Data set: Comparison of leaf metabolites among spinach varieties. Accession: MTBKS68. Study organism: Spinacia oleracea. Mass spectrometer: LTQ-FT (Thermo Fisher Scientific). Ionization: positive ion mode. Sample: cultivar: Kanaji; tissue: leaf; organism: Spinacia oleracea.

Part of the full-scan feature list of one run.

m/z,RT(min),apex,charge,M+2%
195.087,13.32,8.3e3,-,-
188.019,13.32,8.0e3,-,-
551.351,13.32,6.6e3,-,-
607.264,13.32,5.3e3,-,-
469.353,13.35,2.3e4,-,-
376.045,13.35,5.2e3,-,-
1103.696,13.38,4.7e3,-,-
414.196,13.43,9.7e3,-,-
379.038,13.47,2.1e4,-,-
380.023,13.47,5.6e3,-,-
269.088,13.50,1.4e4,-,-
198.185,13.50,1.1e4,-,-
286.139,13.50,6.3e3,-,-
236.184,13.53,2.2e4,-,-
173.128,13.56,9.1e3,-,-
266.234,13.56,4.5e3,-,-
266.232,13.59,3.9e4,-,-
224.185,13.59,1.3e4,-,-
609.265,13.59,8.2e3,-,-
377.041,13.62,3.0e4,-,-
270.154,13.62,1.9e4,-,-
350.101,13.62,1.1e4,-,-
1140.653,13.62,9.8e3,-,-
812.417,13.62,8.1e3,-,-
405.208,13.62,3.8e3,-,-
611.212,13.62,3.7e3,-,-
379.038,13.67,2.3e4,-,-
173.128,13.70,9.1e3,-,-
142.097,13.74,9.9e3,-,-
382.029,13.74,7.3e3,-,-
378.041,13.77,1.0e4,1,-
359.751,13.77,7.9e3,-,-
374.108,13.80,3.7e4,-,-
1118.720,13.80,2.6e4,-,-
224.185,13.80,1.2e4,-,-
198.112,13.82,3.1e4,-,-
239.138,13.82,1.5e4,-,-
550.235,13.85,2.4e4,-,-
236.184,13.85,2.0e4,-,-
553.260,13.85,8.6e3,-,-
143.118,13.85,6.7e3,-,-
376.042,13.90,1.2e4,-,-
541.280,13.93,1.8e4,-,-
239.139,13.99,3.1e4,-,-
198.185,14.05,1.4e4,-,-
1120.726,14.05,7.9e3,-,-
402.187,14.05,4.1e3,-,-
224.185,14.08,1.5e4,-,-
189.018,14.08,5.5e3,-,-
385.170,14.13,1.7e4,-,-
249.206,14.13,1.5e4,-,-
609.262,14.13,1.1e4,-,-
1298.799,14.13,7.6e3,-,-
236.184,14.16,2.6e4,-,-
376.043,14.16,1.3e4,-,-
726.359,14.16,1.1e4,-,-
315.191,14.16,9.4e3,-,-
188.020,14.16,6.1e3,-,-
198.110,14.19,1.7e4,-,-
142.097,14.19,1.0e4,-,-
418.169,14.25,3.0e4,-,-
551.351,14.25,6.3e3,-,-
249.206,14.28,1.5e4,-,-
566.153,14.28,1.2e4,-,-
664.200,14.31,1.8e4,-,-
810.433,14.31,7.5e3,-,-
405.209,14.31,5.3e3,-,-
236.184,14.35,2.2e4,-,-
810.399,14.35,1.5e4,2,-
1140.651,14.35,7.9e3,-,-
637.859,14.38,3.9e4,-,-
638.259,14.38,2.9e4,-,-
433.127,14.38,1.3e4,-,-
394.320,14.38,1.0e4,-,-
717.301,14.41,4.0e4,-,-
797.072,14.41,2.0e4,-,-
376.042,14.41,1.2e4,-,-
460.194,14.44,2.3e4,-,-
609.263,14.47,1.6e4,-,-
810.934,14.47,1.1e4,-,-
1495.707,14.50,2.9e4,-,-
611.287,14.50,2.5e4,-,-
236.183,14.50,2.3e4,-,-
103.556,14.50,1.9e4,-,-
1102.697,14.50,1.4e4,-,-
208.114,14.50,1.2e4,-,-
414.284,14.52,3.6e4,-,-
376.029,14.52,1.9e4,-,-
188.019,14.52,1.3e4,-,-
304.640,14.57,1.4e4,-,-
142.097,14.57,1.3e4,-,-
208.110,14.57,1.0e4,-,-
266.232,14.63,4.0e4,-,-
377.041,14.63,3.1e4,-,-
249.206,14.63,1.6e4,-,-
651.451,14.66,4.5e4,-,-
651.651,14.66,2.7e4,-,-
384.114,14.66,2.3e4,-,-
143.118,14.66,6.5e3,-,-
391.284,14.73,1.1e4,-,-
609.260,14.73,9.3e3,-,-
810.899,14.76,1.5e4,-,-
355.150,14.80,1.1e4,-,-
236.184,14.83,2.3e4,-,-
198.185,14.83,9.5e3,-,-
810.432,14.83,7.3e3,-,-
266.228,14.83,5.3e3,-,-
142.097,14.86,1.4e4,-,-
553.260,14.89,8.5e3,-,-
142.098,14.89,3.0e3,-,-
637.043,14.92,3.0e4,-,-
469.353,14.92,1.4e4,-,-
239.211,14.92,4.5e3,-,-
379.038,14.97,2.4e4,-,-
220.118,14.97,2.0e4,-,-
249.206,14.97,1.4e4,-,-
224.185,14.97,1.3e4,-,-
516.229,14.97,1.2e4,-,-
267.097,14.97,9.2e3,-,-
195.087,14.97,7.8e3,-,-
812.417,14.97,7.0e3,-,-
188.016,14.97,3.3e3,-,-
198.185,15.00,1.2e4,-,-
188.020,15.00,6.0e3,-,-
810.447,15.03,4.9e3,-,-
536.197,15.06,9.2e3,-,-
553.595,15.06,7.2e3,-,-
269.814,15.06,5.9e3,-,-
746.234,15.09,2.3e4,-,-
448.229,15.09,1.3e4,-,-
729.207,15.09,1.2e4,-,-
609.263,15.09,1.2e4,-,-
207.113,15.09,1.2e4,-,-
1139.649,15.09,7.9e3,-,-
810.879,15.13,1.4e4,-,-
189.017,15.13,3.4e3,-,-
236.184,15.16,2.9e4,-,-
380.023,15.16,6.0e3,-,-
810.948,15.16,4.3e3,-,-
810.399,15.21,2.0e4,-,-
612.228,15.21,1.0e4,-,-
405.208,15.21,4.2e3,-,-
448.188,15.24,4.3e4,2,-
378.026,15.24,1.3e4,-,-
143.118,15.27,7.5e3,-,-
249.206,15.30,1.5e4,-,-
430.191,15.30,1.0e4,-,-
394.315,15.30,7.4e3,-,-
188.019,15.30,6.3e3,-,-
408.689,15.33,1.6e4,-,-
224.185,15.39,1.2e4,-,-
553.260,15.39,6.3e3,-,-
189.017,15.44,4.7e3,-,-
269.814,15.47,7.2e3,-,-
266.232,15.50,4.3e4,-,-
434.724,15.50,2.5e4,-,-
539.608,15.50,8.6e3,-,-
377.041,15.54,3.2e4,1,-
249.206,15.57,1.3e4,-,-
380.037,15.57,4.6e3,-,-
405.460,15.57,4.5e3,-,-
609.263,15.60,1.4e4,-,-
294.264,15.60,1.0e4,-,-
470.355,15.60,7.0e3,-,-
551.350,15.60,6.1e3,-,-
224.185,15.63,1.5e4,-,-
1140.652,15.63,8.2e3,-,-
539.617,15.63,7.0e3,-,-
142.097,15.68,1.2e4,-,-
198.185,15.68,1.0e4,-,-
294.263,15.74,6.4e3,-,-
391.284,15.77,1.1e4,-,-
394.326,15.77,8.1e3,-,-
188.019,15.77,6.8e3,-,-
266.232,15.80,4.0e4,-,-
540.946,15.80,2.5e4,-,-
811.918,15.80,2.0e4,-,-
356.155,15.80,1.1e4,-,-
195.087,15.80,7.5e3,-,-
252.216,15.80,4.5e3,-,-
645.249,15.84,4.1e4,-,-
536.197,15.84,2.0e4,-,-
224.185,15.84,1.4e4,-,-
235.182,15.84,1.1e4,-,-
405.209,15.84,5.2e3,-,-
377.041,15.87,3.6e4,-,-
379.038,15.87,2.1e4,-,-
198.185,15.87,1.2e4,-,-
236.184,15.92,1.9e4,-,-
1119.724,15.92,1.8e4,-,-
609.264,15.92,1.3e4,-,-
415.448,15.92,7.6e3,-,-
256.175,15.95,2.3e4,-,-
249.206,15.95,1.4e4,-,-
818.411,15.95,5.3e3,-,-
266.232,16.02,3.7e4,-,-
142.097,16.02,1.5e4,-,-
207.159,16.02,5.8e3,-,-
811.380,16.05,7.6e3,-,-
553.595,16.05,6.8e3,-,-
304.637,16.05,4.0e3,-,-
951.261,16.08,1.4e4,-,-
1120.727,16.12,7.5e3,-,-
392.287,16.12,4.7e3,-,-
786.163,16.16,2.9e4,-,-
249.206,16.16,1.5e4,-,-
559.297,16.16,9.7e3,-,-
143.118,16.16,6.1e3,-,-
342.176,16.20,2.7e4,-,-
541.280,16.20,1.5e4,-,-
325.149,16.20,1.0e4,-,-
609.262,16.23,1.4e4,-,-
1118.657,16.23,3.4e3,-,-
224.185,16.26,1.7e4,-,-
594.240,16.26,1.5e4,-,-
239.211,16.26,5.7e3,-,-
1101.694,16.29,2.2e4,-,-
142.097,16.29,1.5e4,-,-
356.155,16.29,9.8e3,-,-
339.128,16.29,8.3e3,-,-
609.298,16.29,7.6e3,-,-
460.090,16.29,7.1e3,-,-
346.160,16.32,3.5e4,-,-
465.201,16.32,1.7e4,-,-
378.026,16.32,1.4e4,1,-
394.317,16.32,8.8e3,-,-
379.038,16.35,2.5e4,-,-
337.151,16.35,1.3e4,-,-
518.736,16.35,1.1e4,-,-
1495.687,16.35,9.3e3,-,-
517.227,16.39,3.9e4,1,-
552.265,16.39,1.4e4,-,-
236.184,16.42,2.6e4,-,-
381.035,16.42,1.3e4,-,-
188.019,16.42,7.0e3,-,-
810.449,16.42,5.8e3,-,-
469.343,16.42,4.0e3,-,-
142.097,16.46,1.6e4,-,-
810.900,16.46,1.2e4,-,-
611.213,16.46,4.0e3,-,-
266.232,16.49,4.0e4,1,-
377.041,16.49,3.7e4,-,-
1118.721,16.49,2.6e4,-,-
469.353,16.49,1.5e4,-,-
609.263,16.49,1.5e4,-,-
269.813,16.49,8.3e3,-,-
376.042,16.52,1.5e4,-,-
802.851,16.52,8.4e3,-,-
810.398,16.55,1.9e4,-,-
378.026,16.55,1.5e4,-,-
391.284,16.55,1.3e4,-,-
381.035,16.64,1.2e4,-,-
339.128,16.67,1.3e4,-,-
1123.678,16.67,8.3e3,-,-
236.184,16.71,2.4e4,-,-
732.270,16.71,1.5e4,-,-
378.031,16.74,2.1e4,-,-
266.232,16.81,3.4e4,-,-
224.185,16.81,1.7e4,-,-
409.185,16.88,4.0e4,-,-
710.191,16.88,1.0e4,-,-
247.127,16.91,3.8e4,-,-
1495.694,16.91,1.5e4,-,-
142.097,16.93,1.9e4,-,-
123.061,16.93,1.7e4,-,-
811.275,16.93,1.1e4,-,-
394.307,16.93,1.1e4,-,-
378.041,16.93,8.6e3,-,-
236.184,16.96,2.3e4,-,-
453.295,16.96,1.9e4,-,-
102.548,16.96,1.4e4,-,-
1495.706,16.96,1.4e4,-,-
610.297,16.96,5.2e3,-,-
102.549,16.99,1.4e4,-,-
377.041,17.02,3.5e4,-,-
810.433,17.02,7.8e3,-,-
791.391,17.06,3.2e4,2,-
634.116,17.09,4.4e4,-,-
791.642,17.09,3.1e4,2,-
389.107,17.09,2.6e4,-,-
550.176,17.09,2.6e4,-,-
142.097,17.09,2.0e4,-,-
236.184,17.12,2.2e4,-,-
377.041,17.16,3.3e4,-,-
1139.651,17.16,8.3e3,-,-
376.029,17.19,1.5e4,-,-
386.202,17.22,1.9e4,-,-
266.232,17.25,4.6e4,-,-
550.176,17.30,4.0e4,-,-
1118.721,17.30,2.8e4,-,-
236.184,17.30,2.4e4,-,-
1095.473,17.30,2.4e4,-,-
1095.275,17.30,2.3e4,-,-
391.284,17.30,1.3e4,-,-
188.019,17.30,7.2e3,-,-
304.641,17.30,7.2e3,-,-
224.185,17.34,1.5e4,-,-
609.264,17.34,1.1e4,-,-
810.399,17.37,1.7e4,2,-
541.281,17.37,1.1e4,-,-
266.232,17.40,4.2e4,1,-
249.206,17.40,1.5e4,-,-
609.299,17.40,5.7e3,-,-
786.248,17.44,9.4e3,-,-
469.353,17.47,1.6e4,-,-
198.185,17.52,1.3e4,-,-
324.207,17.52,1.1e4,-,-
382.029,17.52,7.9e3,-,-
239.212,17.52,5.8e3,-,-
645.249,17.55,2.1e4,-,-
810.448,17.55,4.7e3,-,-
266.232,17.58,3.7e4,-,-
609.262,17.58,1.6e4,-,-
457.112,17.61,3.7e4,-,-
236.184,17.61,2.7e4,-,-
285.108,17.64,1.4e4,-,-
541.281,17.64,1.2e4,-,-
376.030,17.67,1.7e4,-,-
268.080,17.67,9.3e3,-,-
1054.382,17.70,1.7e4,-,-
143.118,17.70,8.4e3,-,-
610.211,17.70,8.3e3,-,-
1112.282,17.74,3.3e4,-,-
1111.882,17.74,3.3e4,-,-
1112.681,17.74,1.9e4,-,-
612.207,17.74,1.3e4,-,-
810.433,17.74,9.5e3,-,-
380.023,17.74,4.7e3,-,-
188.019,17.78,7.9e3,-,-
818.271,17.81,2.6e4,1,-
398.202,17.87,2.0e4,-,-
379.038,17.91,2.6e4,-,-
266.232,17.96,3.9e4,-,-
1495.701,17.96,2.1e4,-,-
1054.044,17.96,1.5e4,-,-
331.812,17.98,2.1e4,3,-
294.264,17.98,1.3e4,-,-
811.918,18.01,2.5e4,-,-
1119.724,18.01,2.0e4,-,-
376.043,18.01,1.6e4,-,-
224.185,18.01,1.4e4,-,-
510.724,18.01,9.1e3,-,-
573.313,18.06,4.2e4,-,-
377.041,18.06,3.6e4,-,-
344.134,18.09,4.1e4,-,-
539.619,18.12,2.6e4,-,-
359.748,18.12,2.1e4,-,-
269.813,18.12,1.9e4,-,-
394.324,18.12,1.5e4,-,-
637.024,18.15,4.1e4,-,-
142.097,18.15,3.8e4,-,-
637.824,18.15,3.3e4,-,-
215.849,18.15,2.6e4,-,-
810.452,18.15,8.7e3,-,-
249.206,18.20,2.1e4,-,-
810.935,18.20,1.2e4,-,-
609.264,18.23,1.5e4,-,-
451.163,18.29,1.2e4,-,-
142.097,18.33,1.9e4,-,-
471.186,18.36,1.7e4,-,-
224.185,18.36,1.3e4,-,-
1120.733,18.39,6.9e3,-,-
266.232,18.44,3.7e4,-,-
810.433,18.44,1.0e4,1,-
188.018,18.47,3.8e3,-,-
235.177,18.51,1.4e4,-,-
906.288,18.51,8.1e3,-,-
811.379,18.51,5.6e3,-,-
540.612,18.54,3.7e4,3,-
783.294,18.66,4.4e4,-,-
142.097,18.66,2.5e4,-,-
539.610,18.66,1.8e4,-,-
269.812,18.66,1.7e4,-,-
143.118,18.66,1.3e4,-,-
378.040,18.66,1.1e4,-,-
324.207,18.66,1.1e4,-,-
792.780,18.69,4.5e4,-,-
1043.444,18.69,4.1e4,-,-
539.622,18.69,3.1e4,-,-
1161.759,18.69,3.1e4,3,-
359.750,18.69,2.1e4,-,-
609.264,18.69,2.0e4,-,-
215.848,18.69,1.6e4,-,-
359.744,18.72,1.2e4,-,-
266.232,18.80,4.0e4,-,-
609.299,18.80,5.4e3,-,-
521.201,18.83,3.6e4,-,-
556.238,18.83,1.7e4,-,-
224.186,18.83,1.5e4,-,-
810.880,18.86,1.4e4,-,-
381.035,18.86,1.3e4,-,-
195.088,18.86,8.5e3,-,-
380.024,18.86,5.1e3,-,-
469.354,18.93,1.1e4,-,-
609.217,18.96,3.0e4,-,-
302.123,18.96,2.8e4,-,-
1118.721,18.96,2.4e4,-,-
1102.700,18.96,1.5e4,-,-
491.176,18.96,1.4e4,-,-
378.027,18.96,1.1e4,-,-
